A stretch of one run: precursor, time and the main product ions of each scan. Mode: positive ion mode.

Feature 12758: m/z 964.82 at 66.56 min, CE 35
910.322 999
782.166 390
692.272 627
575.099 507
549.552 289

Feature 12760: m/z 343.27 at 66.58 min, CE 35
325.283 999

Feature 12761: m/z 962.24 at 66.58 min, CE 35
926.181 999
864.312 436
788.880 193

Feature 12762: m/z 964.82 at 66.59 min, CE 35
953.462 512
946.478 999
944.606 976
927.789 728
829.702 307
730.933 355
314.207 283

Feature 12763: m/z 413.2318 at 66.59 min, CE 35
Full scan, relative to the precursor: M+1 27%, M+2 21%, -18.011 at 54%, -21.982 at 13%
396.409 60
395.411 999
394.313 60
355.319 94
353.340 117
339.656 112
327.113 62
325.974 68
325.283 218
319.224 61
313.226 177
311.293 103
301.230 116
297.232 79
296.294 86
291.259 78
283.224 155
255.205 94
249.183 138
242.960 58
215.156 60
206.814 68

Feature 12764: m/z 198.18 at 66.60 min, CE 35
180.876 192
180.016 999
170.059 154
168.112 332
156.817 150
154.080 165
142.040 213
139.093 169
134.960 171
128.161 250
125.090 176
121.091 500
113.926 440
111.001 232
100.069 201
96.873 923
95.876 211
95.053 193
92.929 147
85.903 250
80.953 290
68.958 294

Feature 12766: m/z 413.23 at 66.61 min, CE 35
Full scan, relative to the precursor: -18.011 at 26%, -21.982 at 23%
395.287 999
377.247 124
367.153 168
325.275 281
319.226 128
313.238 121
311.251 308
301.253 87
299.048 64
297.067 170
293.365 89
291.148 62
287.034 57
285.053 141
279.234 78
271.127 50
269.069 58
255.229 47
235.077 65
225.220 59
206.920 61
189.204 49

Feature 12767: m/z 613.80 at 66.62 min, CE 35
599.285 189
596.609 228
595.282 930
582.555 159
576.156 280
570.385 287
568.402 404
553.796 365
540.970 101
524.145 256
492.673 832
487.051 149
477.102 456
433.151 318
403.101 324
397.418 221
361.764 250
341.319 246
337.687 999

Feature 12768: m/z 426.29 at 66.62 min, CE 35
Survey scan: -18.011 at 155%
417.458 67
409.204 138
408.335 999
391.108 134
390.138 78
382.318 137
380.308 93
361.990 156
339.364 97
337.336 169
336.225 95
320.892 144
315.113 109
312.240 184
285.034 165
281.162 145
265.033 79
260.870 65
227.145 105
199.114 94
197.239 79
165.209 60

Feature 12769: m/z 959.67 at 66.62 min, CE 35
845.218 999
779.415 190
735.257 355
492.288 629
259.193 135

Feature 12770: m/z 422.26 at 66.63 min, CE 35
405.193 733
404.105 999
391.752 323
390.748 149
387.232 653
376.333 271
369.144 164
354.906 314
351.367 195
337.332 567
333.777 198
332.218 241
311.190 128
302.218 196
301.367 126
281.140 123
279.327 180
275.034 183
214.864 136
197.115 136
193.212 158
148.930 127

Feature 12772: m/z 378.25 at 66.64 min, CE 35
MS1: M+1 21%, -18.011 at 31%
363.388 81
361.096 582
360.300 999
359.655 161
356.242 173
328.947 195
318.168 187
311.264 68
288.309 366
284.242 70
275.318 103
257.870 143
231.269 76
216.855 137
210.025 63
198.145 243
195.218 65
165.193 264
134.875 104
133.170 153
129.154 137
123.104 89

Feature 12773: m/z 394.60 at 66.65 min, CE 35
377.311 999
376.399 223
358.418 42
349.143 83
345.014 76
341.377 121
323.214 40
319.283 57
227.236 42
212.927 52

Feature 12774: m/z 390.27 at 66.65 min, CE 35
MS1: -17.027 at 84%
381.349 121
373.095 286
372.303 322
359.357 149
355.215 525
341.221 999
328.160 43
309.385 43
308.715 84
300.289 105
259.274 76
225.132 58
213.087 58
151.157 66

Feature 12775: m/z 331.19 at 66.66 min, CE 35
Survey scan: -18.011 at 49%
316.194 154
313.069 264
285.133 280
251.206 64
203.092 999

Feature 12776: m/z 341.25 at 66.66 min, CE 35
323.214 999
247.214 53

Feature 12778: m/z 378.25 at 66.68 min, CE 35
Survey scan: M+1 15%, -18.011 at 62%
369.454 401
361.049 999
360.018 792
350.837 103
349.389 260
348.367 120
343.278 384
333.019 212
289.949 122
273.163 90
267.175 74
263.183 105
254.319 128
231.021 129
212.963 122
198.174 117
183.187 106
169.220 106
167.050 100
153.081 312
151.184 391
142.916 185

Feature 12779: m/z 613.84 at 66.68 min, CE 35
596.540 190
595.935 212
585.606 999
556.293 184
511.106 365
486.133 289
472.090 446
433.027 391
290.134 544
281.317 886

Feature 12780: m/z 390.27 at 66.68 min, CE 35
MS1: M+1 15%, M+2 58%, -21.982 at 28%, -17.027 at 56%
373.139 236
372.168 494
360.055 49
359.076 76
355.047 556
346.408 98
342.166 78
341.153 999
330.249 55
323.682 43
321.067 48
313.068 42
281.718 69
260.129 40
259.132 59
241.809 96
226.868 125
169.052 58

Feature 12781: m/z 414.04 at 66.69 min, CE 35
396.289 455
395.218 999
377.228 85
373.246 96
368.898 83
368.204 89
353.015 73
341.244 130
325.310 178
323.948 571
319.305 244
313.354 118
301.124 75
283.175 74
270.144 110
269.310 89
259.137 84
256.141 60
255.085 82
240.236 87
228.978 95
209.045 69

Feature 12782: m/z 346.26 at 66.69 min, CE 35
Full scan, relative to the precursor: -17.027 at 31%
329.116 223
328.217 999
315.128 107
310.839 383
309.729 165
304.302 118
301.103 91
300.053 103
297.287 141
293.319 205
289.025 92
279.133 60
275.252 234
257.042 81
256.252 122
251.175 322
237.206 115
231.197 106
218.107 84
211.144 93
199.203 90
122.932 62

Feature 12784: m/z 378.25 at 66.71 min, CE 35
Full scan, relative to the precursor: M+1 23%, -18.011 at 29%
364.369 383
342.743 999
332.131 880
329.163 732
324.173 346
288.956 285
288.047 930
282.309 260
278.034 174
261.116 713
230.914 407
192.991 293
183.197 174
177.049 394
168.893 318
163.065 211
152.925 304
150.930 383
145.073 231
136.057 215
121.100 290
112.930 500

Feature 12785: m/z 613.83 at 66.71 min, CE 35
601.012 999
596.551 612
595.354 354
576.810 97
570.458 69
568.165 69
558.871 66
555.119 114
553.132 79
550.314 97
514.702 186
506.182 197
476.439 102
452.368 63
451.255 105
447.681 134
442.245 282
431.365 90
419.500 66
337.117 132
187.154 130
177.957 98

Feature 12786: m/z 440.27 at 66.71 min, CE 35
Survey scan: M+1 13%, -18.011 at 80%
431.016 133
428.116 390
422.203 999
421.179 437
411.168 143
405.445 367
398.783 112
397.255 73
387.032 292
380.300 174
369.431 355
353.253 122
349.912 128
344.132 80
318.071 160
312.327 155
293.305 132
263.113 161
159.046 127
147.030 200
145.104 90
137.076 105

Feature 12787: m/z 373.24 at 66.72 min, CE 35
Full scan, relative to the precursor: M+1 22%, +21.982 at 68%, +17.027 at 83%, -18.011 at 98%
355.217 999
345.224 99
337.961 60
337.125 178
331.952 97
326.873 91
313.143 50
285.178 70
283.284 176
281.244 84
185.138 41
175.109 42

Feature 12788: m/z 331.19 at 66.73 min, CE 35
316.204 86
313.168 183
299.199 48
285.136 113
203.155 999

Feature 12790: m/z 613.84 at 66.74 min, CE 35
597.448 183
596.462 999
582.818 221
581.623 560
577.869 903
570.266 277
568.450 148
565.214 201
552.132 321
540.617 219
539.640 312
523.297 904
493.211 285
451.314 135
406.903 327
404.992 277
393.159 142
374.259 142
340.198 196
314.096 429
310.861 265
297.003 329

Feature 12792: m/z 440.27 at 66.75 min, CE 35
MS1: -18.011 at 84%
430.952 75
423.363 237
422.330 999
405.282 216
399.128 67
395.171 117
387.326 112
350.065 101
347.334 62
341.338 127
337.087 88
335.027 207
327.129 158
325.135 97
311.274 117
290.280 72
279.333 97
277.255 111
197.193 60
191.100 81
169.061 70
137.069 75

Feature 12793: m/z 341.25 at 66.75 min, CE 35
323.301 999
305.092 55
259.124 47
135.048 48

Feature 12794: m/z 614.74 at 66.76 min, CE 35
597.455 921
596.678 623
578.107 243
570.268 208
569.129 305
541.217 453
534.240 90
530.197 137
514.766 166
467.276 329
452.419 314
443.279 999
412.291 62
390.091 90
280.740 308

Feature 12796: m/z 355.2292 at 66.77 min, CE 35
339.247 999
321.211 92
267.197 42
245.232 58

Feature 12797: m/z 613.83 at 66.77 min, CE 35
596.561 797
595.147 999
591.269 280
577.211 180
569.054 180
566.224 582
565.042 431
555.152 312
551.442 250
522.866 255
512.183 226
498.327 253
496.132 180
494.273 239
465.167 220
362.219 983
288.973 259
259.137 232
251.120 232
248.008 179
229.088 248
197.110 353

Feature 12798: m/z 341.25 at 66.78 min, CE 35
323.234 999
299.281 42

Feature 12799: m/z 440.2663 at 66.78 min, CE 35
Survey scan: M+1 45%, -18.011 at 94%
423.303 270
422.489 999
405.229 100
404.169 494
401.325 233
390.765 185
387.108 119
386.336 231
381.188 503
369.168 441
355.397 491
347.257 223
344.326 546
339.388 128
337.199 271
333.394 142
332.232 154
285.067 623
195.132 167
171.073 452

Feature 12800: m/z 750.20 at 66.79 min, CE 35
731.385 493
730.607 298
721.851 719
706.232 354
704.477 999
687.359 589
634.251 450
599.325 553
596.760 404
588.499 893
582.080 126
489.742 300
464.009 394
447.151 138
432.281 588

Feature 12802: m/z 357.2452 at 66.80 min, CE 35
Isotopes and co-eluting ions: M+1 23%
339.327 999
321.297 108

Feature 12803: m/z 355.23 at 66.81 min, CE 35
337.295 999
327.194 166
313.990 111
271.263 103
267.085 43
261.093 58
254.927 43
209.973 45
186.993 41

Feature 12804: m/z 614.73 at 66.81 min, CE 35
597.226 999
596.247 464
588.196 220
579.333 269
578.720 267
572.343 286
571.405 231
570.451 652
569.709 276
557.614 203
539.310 228
510.305 373
509.511 268
493.340 265
453.547 387
448.440 371
443.313 325
409.423 767
371.323 234
368.858 277
362.794 287
233.153 221

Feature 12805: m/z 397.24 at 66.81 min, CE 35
380.267 41
379.362 999
378.698 60
307.333 106
269.034 72
253.277 58

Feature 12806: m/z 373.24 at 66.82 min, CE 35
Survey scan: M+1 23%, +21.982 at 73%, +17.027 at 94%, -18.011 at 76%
355.228 999
337.216 167
332.331 78
283.286 331
264.880 47
244.182 41
237.254 44
211.088 49
201.126 86
200.087 74
189.197 47

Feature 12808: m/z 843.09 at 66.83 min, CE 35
825.264 999
793.905 227
753.516 857
715.375 211
662.471 297
544.733 196
368.148 737

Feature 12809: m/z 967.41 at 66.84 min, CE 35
949.324 999
800.510 138
359.955 117

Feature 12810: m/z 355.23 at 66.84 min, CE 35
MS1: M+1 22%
338.185 41
337.214 999
331.750 109
313.990 227
295.203 46
268.127 47
171.069 42

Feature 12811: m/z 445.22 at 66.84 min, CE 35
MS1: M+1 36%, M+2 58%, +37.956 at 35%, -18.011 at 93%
427.167 999
399.000 717
385.150 480
384.160 379
355.306 568
353.133 247
343.071 261
341.144 449
335.324 441
315.325 356
287.288 239
283.190 310
273.087 237
271.069 431
265.118 297
243.210 321
236.971 318
229.102 658
209.215 254
207.038 262
188.220 314
163.160 277

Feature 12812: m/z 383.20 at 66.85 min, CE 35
365.382 999
364.156 107
349.316 109
347.674 66
342.037 152
337.083 75
322.727 139
311.259 68
307.037 121
305.381 102
296.984 392
283.069 78
280.977 98
269.184 221
253.116 68
250.188 91
193.014 81
179.219 40

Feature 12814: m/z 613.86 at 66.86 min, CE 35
597.571 285
596.313 999
595.068 432
577.156 500
568.872 135
557.473 241
555.487 383
553.159 684
551.105 280
522.752 388
495.414 301
493.041 260
475.383 317
467.692 339
456.096 186
450.078 175
433.819 150
433.119 551
432.474 531
422.138 149
355.080 112
331.191 425

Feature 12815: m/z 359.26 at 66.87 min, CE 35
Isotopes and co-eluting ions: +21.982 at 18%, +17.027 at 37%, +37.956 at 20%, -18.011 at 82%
341.198 999
323.281 124
313.203 57
265.309 49

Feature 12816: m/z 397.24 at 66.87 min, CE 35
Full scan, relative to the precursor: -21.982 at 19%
379.266 999
303.322 51

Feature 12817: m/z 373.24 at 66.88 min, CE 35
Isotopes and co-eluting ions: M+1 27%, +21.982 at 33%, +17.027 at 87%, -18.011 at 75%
364.184 117
356.122 97
355.048 999
353.379 93
346.030 57
339.680 77
337.925 76
337.151 207
327.045 74
318.994 79
312.088 90
282.908 509
275.241 123
243.192 85
236.082 45
215.248 46
211.042 218
206.893 58
205.127 70
119.086 55

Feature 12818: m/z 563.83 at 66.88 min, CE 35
546.199 229
545.430 999
534.355 86
529.312 215
527.941 289
521.033 113
505.371 436
499.306 127
480.371 79
472.812 160
444.136 105
437.439 511
425.090 476
414.230 145
409.101 86
339.156 806
323.123 122
280.882 86
265.262 374
252.873 127

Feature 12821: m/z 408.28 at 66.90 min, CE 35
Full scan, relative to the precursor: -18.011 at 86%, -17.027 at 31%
391.282 424
390.254 999
381.249 49
372.922 106
372.257 90
367.238 48
365.809 46
359.082 104
338.057 61
337.209 133
335.274 51
332.263 60
318.206 115
297.025 47
286.923 68
281.050 98
274.716 50
264.978 58
264.076 100
261.077 46
169.019 48
134.866 46

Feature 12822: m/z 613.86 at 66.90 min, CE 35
596.279 704
595.207 999
579.435 132
566.192 211
553.762 649
550.311 406
540.242 239
527.443 150
523.532 410
502.103 155
486.299 183
468.055 132
462.125 324
455.197 190
431.864 332
402.312 129
396.935 218
383.242 228
371.314 180
370.014 195
368.289 290
195.044 273

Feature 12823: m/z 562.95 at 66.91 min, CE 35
545.116 495
544.051 789
532.646 289
527.066 580
526.047 460
518.293 232
506.707 391
503.544 462
499.090 321
484.275 546
478.164 570
463.502 999
400.254 640
397.684 657
393.435 395
382.130 958
381.291 248
358.127 442
313.200 657
291.060 324
288.341 209
280.202 431

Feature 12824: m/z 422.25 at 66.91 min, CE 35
405.122 564
404.226 999
397.104 319
395.224 451
391.286 602
387.358 171
372.962 440
369.312 726
355.086 186
333.324 202
331.751 256
315.182 272
311.248 375
301.230 400
283.066 235
278.107 256
275.191 405
271.160 142
269.139 153
267.185 341
263.130 186
247.097 222

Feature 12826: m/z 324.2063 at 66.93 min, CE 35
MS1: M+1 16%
268.154 999

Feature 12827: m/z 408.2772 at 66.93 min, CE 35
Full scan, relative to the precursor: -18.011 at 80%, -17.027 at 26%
391.324 613
390.239 999
372.900 246
371.281 100
367.117 330
363.371 256
362.051 335
358.740 108
348.366 116
345.262 254
341.110 80
326.229 81
325.207 96
306.151 159
294.906 84
290.168 93
284.722 141
265.736 93
265.039 64
246.151 127
213.167 71
169.062 104

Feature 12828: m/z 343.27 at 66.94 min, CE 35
325.242 999
307.219 81
240.229 57

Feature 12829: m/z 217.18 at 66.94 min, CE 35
199.114 999
189.166 47
181.051 70
175.033 52
169.023 72
154.864 101
139.098 44
126.046 87

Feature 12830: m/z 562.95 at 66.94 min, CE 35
545.396 435
535.129 601
527.009 556
519.212 957
517.300 297
433.504 999
422.089 409
400.933 322
396.684 789
350.153 392
311.241 758
250.880 273

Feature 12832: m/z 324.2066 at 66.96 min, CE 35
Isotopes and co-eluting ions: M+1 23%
268.191 999

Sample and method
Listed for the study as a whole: food metagenome, blank sample
Acquired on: LTQ-FT (Thermo Fisher Scientific)
This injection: food: Honey; organism: food metagenome
Dataset: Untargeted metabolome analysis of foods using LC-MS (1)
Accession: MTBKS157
